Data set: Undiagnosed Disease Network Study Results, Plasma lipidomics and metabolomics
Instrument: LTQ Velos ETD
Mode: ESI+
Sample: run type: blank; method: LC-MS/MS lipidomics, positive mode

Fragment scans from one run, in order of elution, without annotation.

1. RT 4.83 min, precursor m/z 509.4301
strong (>30%): 356.193
medium (5-30%): 154.048 478.303
weak (<5%): 357.220

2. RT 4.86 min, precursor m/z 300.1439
strong (>30%): 165.010 282.231 283.235
medium (5-30%): 159.131 167.985 182.039 185.038 194.140 202.173 240.042 241.987 242.994 245.265 257.061 263.886

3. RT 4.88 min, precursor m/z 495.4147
strong (>30%): 140.028 342.258 356.176 464.267
medium (5-30%): 154.119 343.294 436.978
weak (<5%): 357.112

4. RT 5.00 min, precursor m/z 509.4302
strong (>30%): 356.231
medium (5-30%): 154.044 478.360
weak (<5%): 357.197

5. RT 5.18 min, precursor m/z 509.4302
strong (>30%): 356.184 478.291
medium (5-30%): 154.038

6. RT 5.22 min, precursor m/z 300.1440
strong (>30%): 282.014 282.816 300.147
medium (5-30%): 103.017 114.020 160.170 200.142 201.082 239.291 240.304 256.042 258.744 263.073 273.330
weak (<5%): 105.988 179.058 181.069 183.231 226.104 243.871

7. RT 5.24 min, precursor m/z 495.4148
strong (>30%): 140.011 342.314 356.231 464.345
medium (5-30%): 123.091 154.187 357.315 434.976 436.025 437.289 476.837
weak (<5%): 410.954 439.439 454.943 460.062 465.446 477.952

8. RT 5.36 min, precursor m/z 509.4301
strong (>30%): 154.027 356.207
medium (5-30%): 478.298

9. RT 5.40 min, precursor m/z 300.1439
strong (>30%): 264.171 281.806 283.291 300.140
medium (5-30%): 80.925 106.062 164.892 191.209 195.174 200.023 203.933 240.853 242.065 262.858
weak (<5%): 255.224 257.970

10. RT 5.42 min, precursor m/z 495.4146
strong (>30%): 140.019 342.303 356.365 464.455
medium (5-30%): 154.154 343.257 357.256 434.904 438.179 439.295 465.397 471.071 477.175 478.437
weak (<5%): 410.422 436.198 436.989

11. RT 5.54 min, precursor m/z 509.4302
strong (>30%): 356.264
medium (5-30%): 154.070 478.349
weak (<5%): 357.176

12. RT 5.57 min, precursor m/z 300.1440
strong (>30%): 157.026 165.018 183.799 192.164 199.172 238.267 240.173 243.022 282.128 283.197
medium (5-30%): 140.185 145.829 190.170 200.209 202.241 211.212 223.842 226.203 241.189 253.940 264.220 281.286

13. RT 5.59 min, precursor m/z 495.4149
strong (>30%): 140.017 342.218 356.199 464.440
medium (5-30%): 123.043 141.045 154.086 435.028 439.276 465.349 477.130 478.034
weak (<5%): 279.296 307.085 357.234 363.105 379.022 436.862 438.088 460.142

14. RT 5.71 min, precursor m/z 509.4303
strong (>30%): 356.175 478.366
medium (5-30%): 154.013
weak (<5%): 357.224

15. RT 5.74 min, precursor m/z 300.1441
strong (>30%): 282.353 283.202
medium (5-30%): 101.011 114.003 184.095 213.142 213.985 241.147 256.953 262.092 264.256
weak (<5%): 81.061 157.973

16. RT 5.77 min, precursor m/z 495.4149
strong (>30%): 140.028 342.191 356.244 464.339
medium (5-30%): 123.023 153.971 343.176 357.328 409.951 434.962 477.149 478.246
weak (<5%): 141.074 458.858

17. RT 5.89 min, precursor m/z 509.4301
strong (>30%): 154.077 356.272 478.345
weak (<5%): 123.151 357.128 491.342

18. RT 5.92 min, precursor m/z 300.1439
strong (>30%): 283.190
medium (5-30%): 171.096 188.158 200.158 240.304 241.090 258.976 264.142 269.172 282.061
weak (<5%): 201.066 262.740

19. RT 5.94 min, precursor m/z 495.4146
strong (>30%): 140.025 342.160 356.190
medium (5-30%): 123.045 154.039 357.207 435.022 437.126 439.231 464.312 465.259 477.076 478.277
weak (<5%): 199.913 301.285 358.764 410.049 412.997 435.911 480.678

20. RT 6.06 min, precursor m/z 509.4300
strong (>30%): 154.075 356.235 478.342

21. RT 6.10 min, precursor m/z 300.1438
strong (>30%): 170.206 200.138 282.249 283.296
medium (5-30%): 100.069 106.011 142.085 164.940 169.130 172.171 199.158 219.099 223.190 240.228 242.051 242.771 256.097 257.815 258.994 263.988 266.058 277.096

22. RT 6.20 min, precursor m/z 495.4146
strong (>30%): 140.016 342.231 356.335 464.340
medium (5-30%): 154.073 343.259 357.311 434.947 439.166 477.396 478.450
weak (<5%): 123.106 172.170 379.288 409.980 411.174 436.069

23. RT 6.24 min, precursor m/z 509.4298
strong (>30%): 154.043 356.219 478.303
weak (<5%): 123.012

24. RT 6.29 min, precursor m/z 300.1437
strong (>30%): 200.016 282.180 283.326
medium (5-30%): 107.055 107.948 113.154 199.001 207.259 243.283 258.044 261.936 264.303 284.258
weak (<5%): 132.044 270.004

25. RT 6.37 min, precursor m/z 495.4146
strong (>30%): 140.040 342.224 356.238 464.292
medium (5-30%): 123.028 154.152 257.272 357.125 410.851 439.311 477.427
weak (<5%): 435.976 437.164 451.455 452.875 478.335

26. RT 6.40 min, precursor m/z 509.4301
strong (>30%): 154.096 356.276
medium (5-30%): 478.358

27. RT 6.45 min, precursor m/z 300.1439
strong (>30%): 283.195
medium (5-30%): 81.017 107.973 112.063 184.054 198.945 200.018 214.929 242.023 254.165 256.946 263.261 265.145 268.307 270.187 271.926 273.264 282.070 284.044
weak (<5%): 157.081 236.999 243.265

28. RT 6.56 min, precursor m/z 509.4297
strong (>30%): 356.239
medium (5-30%): 154.035 478.323

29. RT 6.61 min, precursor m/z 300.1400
strong (>30%): 199.073 201.256 241.083 282.202 283.105
medium (5-30%): 81.032 107.939 115.973 127.066 127.992 135.122 184.018 192.983 200.084 210.231 216.030 226.170 242.230 254.276 258.039 263.802 297.945

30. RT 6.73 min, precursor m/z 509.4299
strong (>30%): 356.218
medium (5-30%): 154.081 478.341
weak (<5%): 123.085 357.215

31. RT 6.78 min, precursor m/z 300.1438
strong (>30%): 200.074 240.108 242.288 282.125 283.131
medium (5-30%): 82.074 97.080 106.120 131.929 148.059 158.936 167.862 178.182 188.201 199.141 201.137 213.116 214.112 241.022 255.134 265.034 272.321

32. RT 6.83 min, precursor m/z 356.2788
strong (>30%): 123.024 140.001
medium (5-30%): 84.105 98.101 121.079 154.101 199.017 200.065 217.155 264.254 270.959 299.019 311.265 325.173 338.344 339.287
weak (<5%): 238.188 258.198 268.007 271.957 295.965 296.959

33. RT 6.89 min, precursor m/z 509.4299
strong (>30%): 356.170 478.264
medium (5-30%): 154.020

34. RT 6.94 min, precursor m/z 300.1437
strong (>30%): 240.966 241.967 282.011 283.237
medium (5-30%): 84.040 129.053 136.857 164.949 168.195 172.149 186.186 194.113 198.954 200.036 212.177 238.201 238.910 244.060 258.941 268.152 269.899 285.322

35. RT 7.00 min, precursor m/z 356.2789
strong (>30%): 123.049 140.058
medium (5-30%): 95.109 154.070 221.082 230.193 256.212 298.889 300.189 325.249 338.250 339.297
weak (<5%): 121.054 123.835 184.202 185.177 196.217 202.172 203.142 212.210 314.365

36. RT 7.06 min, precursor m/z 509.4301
strong (>30%): 356.226 478.321
medium (5-30%): 154.064
weak (<5%): 123.066

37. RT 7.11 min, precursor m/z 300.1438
strong (>30%): 282.265 283.205
medium (5-30%): 81.069 82.894 132.946 166.099 182.145 183.175 199.134 200.147 214.003 214.969 228.140 240.296 241.964 247.275 257.050 264.328 272.245
weak (<5%): 113.944 155.131 158.971

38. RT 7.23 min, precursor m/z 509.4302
strong (>30%): 356.246 478.307
medium (5-30%): 154.063
weak (<5%): 123.027

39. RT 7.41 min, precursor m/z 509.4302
strong (>30%): 356.228
medium (5-30%): 154.061 478.420
weak (<5%): 123.074 357.347

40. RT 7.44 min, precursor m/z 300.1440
strong (>30%): 282.259 283.230
medium (5-30%): 83.091 106.130 140.091 154.096 167.947 172.064 181.847 186.876 199.948 218.184 218.836 226.190 236.175 239.191 240.134 240.936 244.032 258.237 264.221 284.019

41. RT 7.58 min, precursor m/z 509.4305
strong (>30%): 154.000 356.166
medium (5-30%): 478.298
weak (<5%): 357.134

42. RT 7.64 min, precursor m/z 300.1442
strong (>30%): 158.995 241.954 243.103 283.232
medium (5-30%): 83.049 160.102 164.943 170.092 171.101 177.169 182.015 202.237 226.198 240.303 258.171 258.961 264.172 265.084 282.289
weak (<5%): 102.120

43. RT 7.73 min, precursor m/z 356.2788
strong (>30%): 123.055 140.093
medium (5-30%): 81.076 154.096 185.209 199.083 296.067 297.275 325.267 338.320 339.192
weak (<5%): 98.116 124.122 155.123 268.200 289.297 298.906 300.221 320.199

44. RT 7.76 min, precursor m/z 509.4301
strong (>30%): 356.207
medium (5-30%): 154.099 478.290
weak (<5%): 357.190 491.305

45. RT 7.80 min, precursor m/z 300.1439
strong (>30%): 219.019 240.909 271.249 282.341 283.271
medium (5-30%): 93.039 96.005 106.985 113.928 153.200 158.102 170.172 172.142 200.057 215.239 222.849 231.128 254.318 259.025 272.188

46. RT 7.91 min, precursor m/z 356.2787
strong (>30%): 123.065 139.978
medium (5-30%): 98.094 154.073 185.063 194.181 199.162 220.864 230.272 256.102 292.101 296.172 311.269 325.278 333.183 338.045 339.210
weak (<5%): 156.011 192.882 200.080 223.227 296.879

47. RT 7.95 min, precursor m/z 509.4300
strong (>30%): 356.200
medium (5-30%): 154.039 478.355
weak (<5%): 357.208

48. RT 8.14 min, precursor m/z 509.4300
strong (>30%): 356.228
medium (5-30%): 154.053 478.321
weak (<5%): 123.088

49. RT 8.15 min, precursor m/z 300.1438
strong (>30%): 138.181 213.094 214.175 215.032 226.173 238.262 240.136 257.196 258.176 263.113 271.859 282.014
medium (5-30%): 103.075 225.230

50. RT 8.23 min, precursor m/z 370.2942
strong (>30%): 122.988 154.062
medium (5-30%): 81.096 98.094 199.036 339.223
weak (<5%): 95.089 352.242

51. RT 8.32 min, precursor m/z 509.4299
strong (>30%): 154.057 356.267 478.363
weak (<5%): 123.068 357.255 449.184

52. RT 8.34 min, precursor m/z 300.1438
strong (>30%): 282.293 283.230
medium (5-30%): 108.054 109.065 164.930 167.961 170.151 186.206 198.994 213.192 214.908 215.831 225.925 231.923 240.171 241.022 242.983 257.233 258.817 262.151 268.235 272.014

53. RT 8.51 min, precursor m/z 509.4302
strong (>30%): 154.071 356.211 478.311
medium (5-30%): 357.188
weak (<5%): 123.045

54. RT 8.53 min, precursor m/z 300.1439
strong (>30%): 84.088 202.209 257.049 282.127 283.094 283.719
medium (5-30%): 134.984 137.157 166.076 170.088 173.985 182.012 184.778 189.126 207.255 213.977 216.081 218.150 224.985 238.997 256.164 258.237

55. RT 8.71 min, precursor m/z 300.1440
strong (>30%): 271.065 282.235 283.210
medium (5-30%): 127.075 199.138 208.007 214.235 214.992 240.154 240.992 243.140 254.261 257.096 265.255
weak (<5%): 218.980 242.215

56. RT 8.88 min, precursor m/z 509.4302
strong (>30%): 356.233
medium (5-30%): 154.105 478.337
weak (<5%): 357.210 491.283

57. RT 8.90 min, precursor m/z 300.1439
strong (>30%): 242.983 282.125 282.992
medium (5-30%): 82.913 97.000 106.103 112.107 188.097 200.009 214.768 226.217 232.095 240.078 241.736 244.284 259.126 265.009 272.292 283.975
weak (<5%): 255.980

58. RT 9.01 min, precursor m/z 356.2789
strong (>30%): 123.067 140.037
medium (5-30%): 81.097 84.025 154.138 185.218 199.122 216.884 297.892 298.928 325.262 338.223 339.284
weak (<5%): 140.899 267.939 271.847 297.268 302.103 311.356 312.268 319.959 335.349

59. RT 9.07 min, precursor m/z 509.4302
strong (>30%): 154.055 356.172
medium (5-30%): 478.263
weak (<5%): 123.054 357.148 479.221 491.168

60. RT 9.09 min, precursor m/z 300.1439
strong (>30%): 283.202
medium (5-30%): 76.080 106.013 108.074 123.972 132.026 139.906 163.195 213.997 229.252 240.155 263.993 265.092 269.857 270.862

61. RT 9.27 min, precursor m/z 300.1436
strong (>30%): 258.261 282.193 283.335
medium (5-30%): 80.967 84.044 106.082 107.931 169.201 199.162 200.085 214.987 229.192 240.183 268.265

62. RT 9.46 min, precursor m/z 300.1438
strong (>30%): 282.244 283.109
medium (5-30%): 144.923 199.015 214.855 240.895 253.182 254.242 258.105 284.135
weak (<5%): 187.055 241.994 243.118 257.034

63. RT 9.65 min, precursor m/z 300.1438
strong (>30%): 240.171 283.126
medium (5-30%): 106.109 107.881 168.097 189.095 199.103 200.115 212.103 213.148 214.958 219.263 230.769 241.953 243.262 258.134 258.999 265.182 268.011 273.207 281.910 283.858
